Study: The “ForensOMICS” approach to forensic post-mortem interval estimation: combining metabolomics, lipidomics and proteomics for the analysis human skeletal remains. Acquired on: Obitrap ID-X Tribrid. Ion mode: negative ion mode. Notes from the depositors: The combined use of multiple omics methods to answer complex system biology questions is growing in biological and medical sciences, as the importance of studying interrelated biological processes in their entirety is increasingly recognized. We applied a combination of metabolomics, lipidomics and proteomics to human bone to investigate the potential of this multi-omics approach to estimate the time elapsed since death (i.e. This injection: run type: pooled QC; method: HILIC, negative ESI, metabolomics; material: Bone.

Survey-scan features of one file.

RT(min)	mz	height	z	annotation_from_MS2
7.89	1009.861	4.9e5	1
7.89	895.776	4.1e5	1
7.89	1128.016	3.2e5	1
7.89	693.460	2.9e5	1
7.90	631.489	4.6e5	1
7.90	607.456	4.5e5	1
7.90	749.590	2.8e5	1
7.90	699.477	2.7e5	1
7.91	789.612	3.6e5	1
7.94	735.575	9.6e5	1
7.99	989.726	2.0e6	1
8.00	764.577	4.1e5	-
8.04	964.713	8.8e5	-
8.04	921.700	4.8e5	1
8.04	790.594	4.0e5	1
8.04	596.523	3.8e5	1	C36H70NO5-
8.04	979.701	2.8e5	-
8.05	767.565	3.2e5	1
8.06	698.501	3.3e5	1
8.07	584.523	4.5e6	1
8.07	601.514	7.8e5	1
8.07	574.495	1.3e6	1
8.08	735.575	7.4e5	1
8.08	581.524	4.2e5	1
8.09	591.461	2.8e5	1
8.10	493.358	5.3e5	-
8.13	947.715	8.6e5	1
8.13	974.734	6.5e5	-
8.13	761.591	6.3e5	1
8.14	749.591	1.3e6	1	C45H81O8-
8.17	1173.287	2.3e6	1
8.17	1165.257	3.6e5	1
8.19	596.524	2.7e6	1	Cer 35:1;O2, C35H69NO3 [M+HCOO]-
8.19	586.495	9.0e5	1
8.19	613.514	5.1e5	1
8.21	973.731	1.1e6	-
8.22	837.607	5.2e5	1
8.24	584.524	9.3e5	1
8.26	563.339	3.1e5	1
8.26	806.588	5.6e5	1	PC 34:0, C42H84NO8P [M+HCOO]-
8.26	763.573	4.6e5	-
8.26	523.507	3.1e5	1	C34H67O3-
8.28	809.575	3.1e5	1
8.29	737.591	1.7e6	1
8.29	749.591	1.6e6	1
8.29	783.596	3.9e5	1
8.30	795.595	3.9e5	1
8.30	641.374	3.6e5	1
8.31	917.669	3.0e5	1
8.32	809.612	1.9e6	1	C47H85O10-
8.32	775.606	1.4e6	1
8.32	832.602	1.4e6	1
8.33	763.607	1.1e7	1
8.33	803.626	3.8e6	1	SM 38:1;O2, C43H87N2O6P [M+HCOO]-
8.33	831.594	9.8e5	-
8.33	473.398	8.7e5	1	C31H53O3-
8.33	871.612	5.1e5	1	C45H89N2NaO10P-
8.33	735.576	4.4e5	1
8.33	943.684	3.8e5	-
8.36	855.656	5.6e6	1	SM 42:3;O2, C47H91N2O6P [M+HCOO]-
8.36	965.725	1.8e6	1
8.36	923.643	8.1e5	1
8.39	835.626	1.2e6	-
8.40	491.357	6.4e6	1
8.40	991.741	1.7e6	1
8.40	730.437	5.9e5	-
8.40	897.628	4.6e5	1	C47H91N2NaO10P-
8.41	829.641	3.4e6	1	C46H90N2O8P-
8.42	837.607	2.9e5	1
8.43	737.591	1.3e6	1
8.45	865.637	5.8e5	1
8.45	969.699	3.0e5	1
8.47	763.607	9.7e6	1
8.47	810.615	9.0e5	1
8.47	831.594	8.5e5	-
8.51	789.622	8.8e6	1	C48H85O8-
8.51	857.609	7.9e5	-
8.51	836.629	6.7e5	1
8.54	939.708	7.2e5	-
8.54	981.718	3.7e5	-
8.55	594.545	2.8e5	1
8.58	600.511	2.3e6	1
8.58	678.526	4.5e5	1
8.59	610.539	1.2e7	1	C37H72NO5-
8.59	627.529	1.1e6	1
8.59	724.517	3.6e5	1
8.60	731.439	3.6e5	-
8.61	858.619	4.5e5	1
8.63	743.581	1.1e6	-
8.63	865.638	6.4e5	1	C47H91N2NaO8P-
8.63	940.711	4.4e5	-
8.63	897.700	3.3e5	1
8.63	1007.735	2.8e5	1
8.64	891.654	5.5e5	1
8.64	857.671	3.0e5	1	SM 42:2;O2, C47H93N2O6P [M+HCOO]-
8.66	923.716	1.6e6	1
8.66	843.657	1.4e6	1	C47H92N2O8P-
8.66	744.584	5.9e5	-
8.66	662.571	4.0e5	1
8.67	967.740	1.4e6	1
8.67	636.555	1.1e6	1	C39H74NO5-
8.67	937.693	5.0e5	1
8.67	922.704	3.0e5	-
8.70	949.731	2.3e6	1
8.70	921.701	5.1e5	-
8.70	777.622	2.8e5	1
8.71	817.642	1.0e6	1	C45H90N2O8P-
8.72	948.718	6.2e5	-
8.72	688.586	3.6e5	1
8.73	961.694	3.4e5	-
8.73	987.709	3.1e5	1
8.76	963.709	7.6e5	1
8.76	716.602	3.6e5	1
8.81	975.746	1.4e6	1
8.81	945.700	1.1e6	1
8.81	947.715	1.1e6	-
8.81	855.705	2.6e5	1
8.82	989.725	5.8e5	-
8.82	708.612	3.2e5	1
8.84	612.555	1.0e6	1
8.85	973.729	7.8e5	1
8.85	602.526	2.8e5	1
8.87	1016.722	1.0e6	1	C55H102NO15-
8.87	817.652	3.1e5	1
8.88	609.555	8.5e5	1	C37H73N2O4-
8.88	952.748	3.2e5	-
8.93	990.710	9.3e5	1
8.96	971.715	8.7e5	1
8.97	624.555	5.0e5	1	C38H74NO5-
8.99	857.672	1.7e7	1	SM 42:2;O2, C47H93N2O6P [M+HCOO]-
8.99	925.659	2.4e6	1
8.99	987.629	5.5e5	1
8.99	993.646	5.3e5	1
8.99	797.648	3.0e5	1
9.00	847.643	5.0e5	1
9.03	765.622	7.4e5	1
9.04	743.581	5.0e5	1
9.05	831.657	1.2e7	1
9.05	899.644	1.6e6	1
9.05	821.628	3.1e5	1
9.06	967.630	3.9e5	1
9.06	961.613	3.4e5	1
9.07	837.643	3.8e5	1
9.08	791.638	1.6e6	1
9.10	925.731	7.3e5	1
9.10	730.618	3.8e5	1
9.12	942.725	3.1e5	-
9.14	1019.734	4.3e5	1
9.16	951.746	5.4e6	1
9.16	941.721	5.4e5	-
9.16	977.762	4.1e6	1
9.16	967.740	2.3e6	1
9.16	993.756	1.9e6	1
9.16	949.731	1.7e6	1
9.16	965.725	1.3e6	-
9.16	772.483	6.2e5	1
9.16	683.421	4.4e5	-
9.16	923.714	4.2e5	1
9.16	983.732	3.0e5	1
9.20	854.669	8.0e5	1	C49H92NO10-
9.23	860.690	4.0e5	1
9.25	828.654	9.1e5	1
9.28	966.728	7.9e5	-
9.28	622.575	4.5e5	1
9.29	991.740	1.1e6	1
9.29	833.672	5.9e5	1	SM 40:0;O2, C45H93N2O6P [M+HCOO]-
9.30	700.607	1.1e6	1
9.30	1045.749	3.4e5	1
9.31	638.570	5.1e6	1
9.31	628.542	9.8e5	1
9.33	690.602	8.7e6	1	C43H80NO5-
9.33	680.573	1.6e6	-
9.33	975.746	1.3e6	1
9.33	707.592	6.8e5	1
9.33	682.574	5.9e5	1
9.33	758.589	3.8e5	1	C44H81NNaO7-
9.33	857.720	3.4e5	1
9.36	681.576	8.4e5	-
9.38	664.586	4.5e6	1	C41H78NO5-
9.38	845.672	3.2e6	1	C46H93N2O6P [M+HCOO]-
9.38	654.558	9.9e5	1
9.38	913.659	4.4e5	1	C48H95N2NaO10P-
9.43	744.633	3.5e6	1	C43H86NO8-
9.43	734.604	1.4e6	1
9.43	698.627	5.8e5	1
9.43	812.620	4.4e5	1
9.47	1007.772	3.1e5	-
9.47	527.445	8.2e6	1	C35H59O3-
9.47	999.745	3.9e5	-
9.53	710.628	8.1e5	1	C43H84NO6-
9.53	903.689	3.4e5	1
9.53	1086.724	2.8e5	1	C56H105NNaO17-
9.54	1018.737	1.3e6	1	C55H104NO15-
9.54	640.586	3.8e5	1	C39H78NO5-
9.55	842.669	3.9e5	1	C48H92NO10-
9.57	637.587	3.2e5	1
9.58	929.704	4.7e5	1
9.58	684.612	3.8e5	1	C41H82NO6-
9.58	931.719	3.3e5	-
9.59	678.601	1.9e6	1	C42H80NO5-
